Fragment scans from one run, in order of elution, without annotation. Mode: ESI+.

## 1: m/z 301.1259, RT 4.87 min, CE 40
top (>50%):
301.125
low (<4%):
300.958	301.063	301.082

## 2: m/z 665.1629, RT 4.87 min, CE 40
top (>50%):
665.167
high (15-50%):
214.120
mid (4-15%):
98.975	201.008	219.018	237.029	279.038	300.948	525.109
low (<4%):
58.044	77.005	176.215	238.173	425.223	499.458

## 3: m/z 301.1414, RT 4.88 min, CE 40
top (>50%):
301.125
low (<4%):
301.062	301.081	301.207

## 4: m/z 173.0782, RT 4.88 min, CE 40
top (>50%):
159.013
high (15-50%):
114.089	130.982	173.079
mid (4-15%):
80.943	80.949	98.954	116.964	131.118	144.997	156.997	160.014
low (<4%):
131.953	144.961

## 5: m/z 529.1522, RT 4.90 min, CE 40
top (>50%):
87.977	287.061
high (15-50%):
215.917	529.151
mid (4-15%):
70.066	222.073	300.967	365.107	367.110
low (<4%):
84.082	113.021	485.233

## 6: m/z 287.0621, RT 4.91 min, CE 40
top (>50%):
87.977	287.061
mid (4-15%):
124.039	125.043	175.040	203.034	222.074
low (<4%):
70.066	113.021

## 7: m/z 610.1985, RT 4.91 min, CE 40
top (>50%):
106.029	124.040	268.081
high (15-50%):
56.964	65.905	103.870	159.919	165.200	233.953	295.149	300.921	300.942	300.990	331.942	358.940	448.144

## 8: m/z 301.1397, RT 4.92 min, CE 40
top (>50%):
301.125
low (<4%):
301.062	301.207

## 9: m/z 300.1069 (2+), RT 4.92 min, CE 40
top (>50%):
300.105
high (15-50%):
85.029	152.071	170.081	437.158
mid (4-15%):
124.039	134.060	216.018	216.059	254.139

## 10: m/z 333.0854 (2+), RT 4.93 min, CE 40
top (>50%):
171.063	202.070	287.110	333.081
high (15-50%):
85.029	97.029	98.976	158.997	182.034	203.052	215.200	219.018	234.990	236.044	242.054	252.057	254.056	263.061	318.979
mid (4-15%):
69.034	109.028	127.039	139.084	185.042	191.040	215.173	271.116	300.962

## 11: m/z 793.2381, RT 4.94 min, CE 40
top (>50%):
216.990	793.234
high (15-50%):
291.210	300.960
mid (4-15%):
68.893	157.056	365.107	367.867	613.898	682.391

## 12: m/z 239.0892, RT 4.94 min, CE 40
top (>50%):
239.088
mid (4-15%):
55.055	70.065	74.061	81.070	84.960	95.049	95.086	107.048	110.060	113.035	124.039	133.064	136.076	148.076	151.040	165.054	182.081	193.098	194.082	194.118	204.066	222.076
low (<4%):
55.935	79.055	87.044	108.045	128.014

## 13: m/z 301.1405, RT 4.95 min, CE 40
top (>50%):
170.060
high (15-50%):
70.066	72.081

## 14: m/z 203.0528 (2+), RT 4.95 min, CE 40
top (>50%):
203.052
high (15-50%):
84.960	140.107	143.118	144.102	186.111	189.002
mid (4-15%):
56.965	58.066	72.081	86.097	102.055	102.970	147.045	147.081	157.063	157.076	161.107	170.992	171.062	174.986	175.075	185.099	218.660	218.702	221.552	221.575	300.966

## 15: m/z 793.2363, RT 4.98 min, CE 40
top (>50%):
793.237
high (15-50%):
300.965
mid (4-15%):
229.970	347.095	447.147	467.468	738.387

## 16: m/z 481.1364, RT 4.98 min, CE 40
top (>50%):
481.134
high (15-50%):
463.241
mid (4-15%):
300.972	345.081	349.163
low (<4%):
70.066	161.114	182.008	190.133	209.089	219.018	283.080	319.083	331.141	365.156

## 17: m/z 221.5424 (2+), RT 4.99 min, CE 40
top (>50%):
58.066	175.087
high (15-50%):
130.065	132.044	158.060
mid (4-15%):
74.061	90.055	91.059	104.108	148.076	157.076	159.064	160.076	176.071	176.090	203.112	204.066
low (<4%):
111.080	137.060	185.101	218.013

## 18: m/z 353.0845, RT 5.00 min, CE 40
top (>50%):
70.066	98.976	120.081	185.042	207.066	219.019	263.061
high (15-50%):
69.034	84.081	85.029	97.029	101.019	110.072	110.976	127.039	151.039	155.823	158.997	160.061	164.035	175.040	208.067	222.074	254.055	267.157	272.065	300.952	335.125

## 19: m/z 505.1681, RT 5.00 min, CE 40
top (>50%):
505.163
mid (4-15%):
181.049
low (<4%):
50.943	70.065	76.021	85.028	101.859	110.071	140.933	165.196	175.037	246.146	300.949	343.099	419.175

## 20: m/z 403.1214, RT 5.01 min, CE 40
top (>50%):
242.100	287.110	403.120
high (15-50%):
214.956	333.116
mid (4-15%):
70.066	106.029	112.037	124.039	171.063	224.090	259.080	268.082	300.950	341.121	343.100
low (<4%):
84.081	85.029	97.029	98.976	153.053	260.100	375.040

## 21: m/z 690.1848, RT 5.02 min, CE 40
top (>50%):
690.186
high (15-50%):
347.096	365.104	509.146
mid (4-15%):
59.980	127.118	201.037	207.134	239.057	256.072	300.949	300.983	421.133	493.160	648.606

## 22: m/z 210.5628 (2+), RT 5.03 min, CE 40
top (>50%):
167.070	210.562
high (15-50%):
90.055	121.029	149.060	161.047	164.107	181.086	194.037	214.770	219.018	321.085
mid (4-15%):
70.066	91.055	98.976	107.086	121.065	128.002	151.039	165.019	165.055	192.030	201.008	214.745	219.568	237.028	300.965	303.075

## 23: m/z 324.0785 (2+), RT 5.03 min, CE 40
top (>50%):
293.078	324.075
high (15-50%):
98.976	163.039	252.058	293.579
mid (4-15%):
55.055	69.034	70.066	81.034	85.029	97.029	109.029	110.071	120.081	127.039	158.997	162.056	173.029	177.055	178.059	181.049	182.035	201.008	215.620	219.018	221.572	315.071

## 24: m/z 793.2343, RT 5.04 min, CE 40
top (>50%):
793.236
high (15-50%):
300.978
mid (4-15%):
156.145	198.812	229.755	267.036	279.972	365.107	598.587	669.265

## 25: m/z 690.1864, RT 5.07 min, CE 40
top (>50%):
690.186
high (15-50%):
365.105	509.148
mid (4-15%):
178.134	201.037	300.961	319.100	329.085	347.094	363.090	407.113	421.132	493.151	527.157
low (<4%):
86.060	122.071	124.092	157.097	181.843	185.043	203.053	263.056	305.086	398.841	437.125	467.139	510.147

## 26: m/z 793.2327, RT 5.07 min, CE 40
top (>50%):
793.232
high (15-50%):
216.174	216.201	300.963
mid (4-15%):
70.066	94.967	106.129	294.017

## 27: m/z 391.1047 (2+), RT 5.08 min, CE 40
top (>50%):
84.045	130.050
high (15-50%):
98.976	177.032	214.935	230.139	241.994	307.164	355.186
mid (4-15%):
55.018	70.066	72.081	74.006	86.096	112.040	116.070	149.023	158.997	201.021	226.028	258.024	275.066	300.971	326.579	345.019	359.034	373.196	506.092

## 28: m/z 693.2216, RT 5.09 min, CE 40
top (>50%):
693.220
mid (4-15%):
216.021	216.048	300.952	347.095	363.090	365.105	421.130	493.152	509.148
low (<4%):
70.066	77.022	115.121	137.156	145.048	201.037	333.815	476.886	531.161

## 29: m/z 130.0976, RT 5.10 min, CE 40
top (>50%):
103.055
high (15-50%):
65.034	75.959	111.072	118.028

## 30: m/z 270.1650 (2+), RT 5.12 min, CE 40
top (>50%):
147.044	191.070
high (15-50%):
112.112	119.049	129.139	155.118	163.075	211.144	213.787	349.260
mid (4-15%):
70.066	84.081	91.055	98.061	127.039	148.049	150.067	165.091	183.149	192.074	204.102	229.202	253.165	275.178	300.965	319.200	350.262	393.287

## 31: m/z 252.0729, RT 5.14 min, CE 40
top (>50%):
162.077	252.072
high (15-50%):
136.062	188.057	192.052
mid (4-15%):
62.982	148.061	192.004	206.067	234.062
low (<4%):
121.051	135.066	148.047	160.061	224.022

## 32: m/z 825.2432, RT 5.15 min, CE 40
top (>50%):
825.243
mid (4-15%):
177.055	203.054	300.961	317.099	523.143	541.153
low (<4%):
67.006	81.033	369.943

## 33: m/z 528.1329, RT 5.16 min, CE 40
top (>50%):
528.129
high (15-50%):
347.095
mid (4-15%):
185.042	203.053	365.106
low (<4%):
95.010	112.013	113.021	141.051	157.046	169.047	186.016	201.037	202.044	204.062	217.744	245.060	259.080	287.072	303.102	305.081	331.100	366.111	393.100

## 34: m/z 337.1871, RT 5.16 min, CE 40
top (>50%):
207.065	337.185
high (15-50%):
70.066	119.049	145.028	147.044	175.039	177.055
mid (4-15%):
72.081	91.055	112.087	114.103	117.034	131.130	305.161
low (<4%):
60.056	98.060	120.080	149.059	176.043	178.057	208.069	218.868	221.056	291.104	300.958	319.171	320.160

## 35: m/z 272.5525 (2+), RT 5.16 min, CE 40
top (>50%):
127.098	147.044
high (15-50%):
213.102	255.124
mid (4-15%):
110.072	119.049	126.090	164.035	182.034	191.039
low (<4%):
98.976	219.018

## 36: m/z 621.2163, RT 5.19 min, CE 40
top (>50%):
621.213
mid (4-15%):
215.192	215.218	300.969
low (<4%):
69.021	69.025	70.065	90.035	109.036	501.150	526.183

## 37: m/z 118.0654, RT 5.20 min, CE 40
top (>50%):
118.065
high (15-50%):
91.055

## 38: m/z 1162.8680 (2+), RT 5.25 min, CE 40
top (>50%):
213.558	213.585
high (15-50%):
300.967
mid (4-15%):
171.821	300.693	322.347	655.382

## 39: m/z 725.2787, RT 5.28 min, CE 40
top (>50%):
146.060	188.071	205.097
mid (4-15%):
54.991	118.065	134.831	147.044	188.919	191.057	207.065	300.947

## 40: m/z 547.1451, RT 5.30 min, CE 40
top (>50%):
295.060	307.061	321.076	325.071	349.070	379.081	391.081	409.092	427.103	481.113	499.124	511.124	529.134	547.141
high (15-50%):
121.029	203.034	308.068	333.076	335.092	337.070	351.086	361.069	363.086	403.082	433.092	451.102	469.113	493.113

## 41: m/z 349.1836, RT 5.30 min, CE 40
top (>50%):
349.182
low (<4%):
70.066	84.081	106.029	107.049	124.039	147.044	175.039	185.043	185.079	187.040	188.070	203.034	216.169	303.131	321.077

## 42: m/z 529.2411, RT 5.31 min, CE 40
top (>50%):
295.060	349.071	511.123
high (15-50%):
121.029	146.060	188.071	203.034	205.098	307.060	321.076	325.071	333.076	335.092	337.070	345.074	361.070	363.086	379.081	391.081	409.091	415.081	427.103	433.092	481.113	493.113
mid (4-15%):
309.075	373.069	445.092

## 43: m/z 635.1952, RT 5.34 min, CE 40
top (>50%):
635.194
low (<4%):
70.066	205.047	300.951	300.991	617.181

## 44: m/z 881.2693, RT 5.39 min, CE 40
top (>50%):
881.268
mid (4-15%):
513.155
low (<4%):
67.990	79.065	97.915	97.921	140.875	171.939	207.067	300.950	300.984	784.952

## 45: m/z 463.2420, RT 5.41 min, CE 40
top (>50%):
313.071	463.241
high (15-50%):
343.081	367.082	427.104
mid (4-15%):
70.066	121.028	151.038	165.018	214.027	296.067	298.048	301.071	314.074	324.065	325.070	328.057	338.079	339.087	353.102	379.083	391.079	397.092	409.092	445.112	445.226
low (<4%):
214.067	300.063

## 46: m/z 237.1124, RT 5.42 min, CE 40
top (>50%):
237.111
high (15-50%):
131.086	159.080	191.106	219.101
mid (4-15%):
79.055	81.070	91.055	105.070	106.066	107.049	121.065	129.070	133.065	135.044	135.081	144.057	149.096	153.055	161.060	177.055	177.091	179.071	187.075	191.070	192.064	193.086	219.065

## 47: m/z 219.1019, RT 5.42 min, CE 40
top (>50%):
189.091	219.100
high (15-50%):
129.068	131.083	141.070	159.080	174.068	175.075	201.091
mid (4-15%):
115.052	131.047	144.057	145.065	157.065	158.073	160.052	160.075	169.064	173.060	186.068	187.075	191.106	201.056	202.086
low (<4%):
91.052	128.060	159.044	170.073

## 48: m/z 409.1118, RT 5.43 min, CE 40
top (>50%):
409.113
high (15-50%):
72.081	213.829	355.236	373.249	391.259
mid (4-15%):
70.066	300.956

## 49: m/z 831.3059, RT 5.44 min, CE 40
top (>50%):
831.305
high (15-50%):
189.052	205.047	207.066	300.973	381.116	395.132
mid (4-15%):
147.044	175.039	185.043	232.072	233.079	300.928	301.070	343.081	393.118	427.138	442.160	455.166	462.807	669.248	709.825
low (<4%):
119.050	124.908	218.054	313.070	446.409

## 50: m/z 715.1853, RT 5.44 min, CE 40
top (>50%):
553.131	715.182
mid (4-15%):
151.039	300.948	395.129
low (<4%):
124.039	140.093	205.045	300.990	554.126	619.704

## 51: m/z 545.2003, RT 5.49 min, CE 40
top (>50%):
545.199
high (15-50%):
189.052
mid (4-15%):
207.065
low (<4%):
70.066	86.097	91.054	119.049	124.040	137.060	145.028	147.044	175.039	177.055	181.049	185.042	205.047	300.966	321.095	323.092	355.119	383.153

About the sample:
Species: Triticum aestivum
Instrument: Thermo Q Exactive HF-X Orbitrap
This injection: extract: 80% methanol; strain: Zhoumai 22; material: grain; method: positive polarity, C18; chromatography: Reversed phase; Thermo Hypersil GOLD C18 (100 x 2.1mm, 1.9um); cultivar: ZM22
Title: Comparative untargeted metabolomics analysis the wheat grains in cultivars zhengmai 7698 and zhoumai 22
